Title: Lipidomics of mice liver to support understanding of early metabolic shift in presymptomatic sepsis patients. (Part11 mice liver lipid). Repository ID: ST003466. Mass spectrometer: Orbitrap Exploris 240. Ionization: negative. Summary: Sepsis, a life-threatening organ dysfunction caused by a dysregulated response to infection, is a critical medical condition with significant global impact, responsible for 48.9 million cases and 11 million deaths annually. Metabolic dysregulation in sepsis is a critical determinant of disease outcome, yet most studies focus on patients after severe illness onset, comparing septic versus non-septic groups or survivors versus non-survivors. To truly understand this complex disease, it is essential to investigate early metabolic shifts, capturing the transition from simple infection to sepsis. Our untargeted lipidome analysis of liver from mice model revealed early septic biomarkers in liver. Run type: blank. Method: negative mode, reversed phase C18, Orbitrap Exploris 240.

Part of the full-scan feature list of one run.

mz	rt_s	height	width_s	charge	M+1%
294.954	66	2.6e4	22	-	-
461.116	66	2.5e4	35	-	-
590.834	66	5.0e4	45	-	-
494.827	66	2.9e4	15	-	-
438.864	66	2.7e4	26	-	-
830.762	67	3.8e4	39	-	-
660.764	67	3.2e4	18	-	-
752.749	67	2.5e4	19	-	-
436.816	68	3.2e4	10	-	-
492.898	68	2.7e4	24	-	-
582.803	69	3.1e4	5	-	-
570.786	70	3.5e4	29	-	-
729.178	70	2.8e4	19	-	-
836.715	70	2.8e4	13	-	-
212.786	70	2.6e4	39	-	-
222.028	70	2.6e4	29	-	-
966.675	70	2.6e4	4	-	-
616.839	71	5.0e4	46	-	-
421.841	72	2.7e4	17	-	-
517.834	73	2.8e4	7	-	-
263.852	73	2.7e4	16	-	-
424.843	74	4.0e4	27	-	-
450.845	74	3.5e4	35	-	-
369.207	74	4.3e4	3	-	-
592.777	74	3.9e4	7	-	-
322.846	74	3.4e4	15	-	-
300.013	74	2.6e4	4	-	-
278.828	75	3.1e4	45	-	-
299.866	76	2.7e4	31	-	-
578.790	76	2.9e4	6	-	-
764.780	77	2.5e4	8	-	-
730.178	77	2.4e4	5	-	-
674.797	78	2.6e4	3	-	-
658.822	78	3.1e4	85	-	-
634.761	78	3.0e4	31	-	-
318.852	79	4.3e4	48	-	-
257.958	79	3.2e4	7	-	-
449.847	79	2.6e4	4	-	-
826.752	80	2.8e4	10	-	-
650.791	80	3.2e4	33	-	-
656.807	80	2.8e4	22	-	-
462.818	80	2.5e4	38	-	-
309.860	81	2.7e4	13	-	-
257.768	82	2.9e4	48	-	-
334.915	82	2.9e4	10	-	-
212.953	82	2.9e4	69	-	-
348.984	82	2.5e4	18	-	-
619.787	83	3.6e4	40	-	-
758.765	83	3.4e4	35	-	-
634.819	83	2.8e4	44	-	-
774.808	84	2.6e4	15	-	-
771.335	84	5.2e4	3	-	-
589.976	84	5.1e4	3	-	-
638.773	84	5.1e4	56	-	-
435.875	84	3.8e4	11	-	-
606.039	85	5.0e4	3	-	-
246.852	85	3.8e4	54	-	-
250.847	85	3.5e4	5	-	-
627.067	85	3.2e4	3	-	-
438.864	85	2.4e4	31	-	-
784.765	86	3.1e4	47	-	-
410.861	86	2.6e4	15	-	-
248.849	87	3.7e4	32	-	-
328.753	87	3.0e4	87	-	-
660.825	88	2.8e4	3	-	-
836.718	88	2.8e4	9	-	-
326.904	88	2.6e4	9	-	-
571.851	89	3.5e4	22	-	-
421.842	89	2.8e4	6	-	-
419.896	89	2.5e4	5	-	-
355.101	92	2.5e4	8	-	-
578.791	92	3.0e4	26	-	-
476.851	92	3.0e4	31	-	-
671.267	94	3.7e4	3	-	-
543.224	94	2.9e4	12	-	-
326.755	95	4.0e4	7	-	-
660.824	95	2.5e4	15	-	-
500.845	95	2.5e4	10	-	-
548.852	97	3.7e4	42	-	-
323.885	98	2.8e4	25	-	-
435.875	98	2.7e4	7	-	-
606.810	98	3.5e4	11	-	-
836.715	98	2.7e4	13	-	-
681.096	99	3.3e4	3	-	-
246.965	100	3.5e4	31	-	-
660.764	100	3.0e4	10	-	-
580.804	101	2.5e4	4	-	-
263.852	102	2.8e4	35	-	-
842.733	102	2.8e4	33	-	-
607.328	102	2.8e4	11	-	-
587.836	102	2.6e4	35	-	-
592.776	102	2.5e4	9	-	-
694.787	102	2.5e4	20	-	-
457.879	104	3.1e4	85	-	-
318.023	104	2.8e4	80	-	-
294.954	104	2.8e4	18	-	-
266.952	104	3.1e4	11	-	-
514.893	104	2.5e4	29	-	-
656.806	106	3.0e4	9	-	-
729.178	106	2.5e4	16	-	-
352.856	106	2.5e4	17	-	-
780.761	106	2.4e4	18	-	-
557.816	107	3.0e4	22	-	-
341.913	107	2.7e4	26	-	-
544.839	107	2.7e4	54	-	-
280.825	108	2.8e4	19	-	-
462.879	108	2.6e4	7	-	-
334.915	109	2.6e4	30	-	-
519.850	110	3.4e4	34	-	-
826.752	110	2.5e4	7	-	-
225.799	112	5.0e4	7	-	-
219.863	112	2.7e4	22	-	-
421.841	112	2.7e4	10	-	-
648.790	113	3.7e4	12	-	-
217.850	113	3.4e4	41	-	-
461.116	113	2.5e4	7	-	-
324.942	114	3.2e4	60	-	-
438.893	114	3.1e4	16	-	-
212.786	114	2.6e4	13	-	-
222.899	115	2.8e4	17	-	-
743.139	115	2.5e4	5	-	-
588.820	116	4.7e4	74	-	-
388.874	116	3.8e4	14	-	-
572.847	116	2.8e4	10	-	-
309.860	116	2.6e4	18	-	-
252.927	116	4.1e4	13	-	-
250.980	116	3.0e4	93	-	-
227.894	116	2.8e4	7	-	-
718.779	119	3.3e4	28	-	-
392.888	119	3.2e4	39	-	-
630.803	119	2.9e4	12	-	-
663.995	120	4.2e4	3	-	-
774.807	120	2.9e4	34	-	-
780.755	120	2.7e4	10	-	-
578.790	120	2.6e4	7	-	-
571.851	121	2.7e4	25	-	-
582.804	121	2.6e4	8	-	-
257.955	122	5.1e4	85	-	-
764.777	122	2.6e4	6	-	-
544.839	122	2.5e4	11	-	-
332.876	122	2.4e4	5	-	-
660.824	122	2.9e4	22	-	-
306.909	123	3.6e4	42	-	-
660.764	124	3.3e4	7	-	-
656.807	124	2.8e4	16	-	-
460.857	124	2.5e4	11	-	-
702.806	124	3.2e4	13	-	-
349.944	124	2.8e4	52	-	-
463.853	124	2.6e4	15	-	-
212.954	125	3.1e4	15	-	-
352.856	126	3.4e4	22	-	-
227.796	126	3.2e4	5	-	-
421.841	126	3.0e4	9	-	-
582.820	126	2.8e4	5	-	-
687.774	126	2.6e4	19	-	-
500.845	127	3.3e4	3	-	-
565.281	128	2.9e4	27	-	-
454.134	129	4.5e4	3	-	-
456.131	130	4.3e4	3	-	-
490.112	130	3.6e4	3	-	-
790.781	130	3.0e4	11	-	-
904.702	130	2.6e4	5	-	-
257.768	132	3.4e4	68	-	-
758.764	132	3.4e4	10	-	-
526.848	132	2.5e4	13	-	-
324.882	133	3.9e4	23	-	-
266.952	134	2.7e4	36	-	-
252.927	134	2.5e4	10	-	-
396.909	135	2.9e4	94	-	-
462.818	135	2.9e4	39	-	-
543.224	135	2.7e4	22	-	-
514.893	135	2.7e4	39	-	-
225.002	137	3.4e4	149	-	-
336.931	137	3.4e4	19	-	-
220.986	138	3.1e4	8	-	-
762.774	138	2.9e4	27	-	-
461.116	140	2.7e4	33	-	-
392.870	140	2.6e4	10	-	-
300.004	140	2.5e4	98	-	-
231.871	140	4.0e4	25	-	-
274.960	140	3.7e4	29	-	-
718.779	140	3.1e4	13	-	-
421.841	140	2.8e4	5	-	-
729.179	141	2.7e4	8	-	-
624.789	141	2.6e4	13	-	-
436.877	142	3.3e4	11	-	-
252.927	142	3.0e4	13	-	-
478.849	142	2.8e4	7	-	-
660.763	142	2.7e4	4	-	-
607.059	143	3.4e4	5	-	-
348.928	143	2.5e4	63	-	-
253.773	143	3.7e4	31	-	-
658.821	143	2.5e4	10	-	-
535.289	144	3.0e4	41	-	-
260.983	147	3.1e4	21	-	-
342.887	147	2.7e4	5	-	-
784.765	148	3.7e4	25	-	-
373.904	148	2.4e4	19	-	-
272.959	149	2.5e4	41	-	-
227.495	149	2.5e4	58	-	-
